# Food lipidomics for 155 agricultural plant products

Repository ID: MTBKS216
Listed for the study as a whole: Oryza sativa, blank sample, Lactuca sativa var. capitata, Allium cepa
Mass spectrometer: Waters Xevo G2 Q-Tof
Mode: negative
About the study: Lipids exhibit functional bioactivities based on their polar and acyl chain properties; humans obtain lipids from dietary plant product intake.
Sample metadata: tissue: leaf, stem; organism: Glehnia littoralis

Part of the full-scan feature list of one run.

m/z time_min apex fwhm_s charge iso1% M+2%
1036.877 7.89 3.1e2 3 - - -
1033.795 7.89 3.0e2 3 - - -
1035.811 7.90 4.1e2 3 - - -
322.713 7.90 2.8e2 2 - - -
673.483 7.91 3.1e2 10 - - -
255.823 7.92 3.6e2 4 - - -
102.934 7.92 1.9e2 2 - - -
286.755 7.93 3.1e2 2 - - -
199.805 7.93 4.2e2 7 - - -
322.719 7.93 3.8e2 2 - - -
144.883 7.93 3.2e2 3 - - -
123.057 7.94 3.7e2 1 - - -
991.795 7.94 5.4e2 4 - - -
221.841 7.94 4.9e2 5 - - -
695.459 7.95 5.0e2 2 - - -
988.785 7.95 2.6e2 2 - - -
1025.768 7.95 2.1e2 2 - - -
1028.772 7.95 4.7e2 2 - - -
134.036 7.95 4.2e2 2 - - -
1055.807 7.95 2.7e2 2 - - -
107.023 7.95 2.3e2 3 - - -
962.767 7.96 5.6e2 3 - - -
913.708 7.96 5.3e2 2 1 74 -
1017.833 7.96 4.8e2 2 - - -
992.807 7.96 3.9e2 2 - - -
160.837 7.96 2.6e2 3 - - -
669.456 7.97 1.9e2 3 - - -
973.802 7.97 6.0e2 3 - - -
144.882 7.97 4.9e2 2 - - -
123.059 7.97 2.2e2 4 - - -
963.759 7.97 5.8e2 3 1 45 -
257.825 7.97 3.6e2 2 - - -
695.470 7.98 7.4e2 9 - - -
672.467 7.99 6.9e2 7 - - -
983.786 7.99 5.1e2 3 - - -
432.629 7.99 2.3e2 3 - - -
219.846 7.99 7.7e2 9 - - -
988.786 7.99 4.1e2 3 1 100 -
255.824 7.99 2.9e2 4 - - -
101.934 8.00 2.5e2 4 - - -
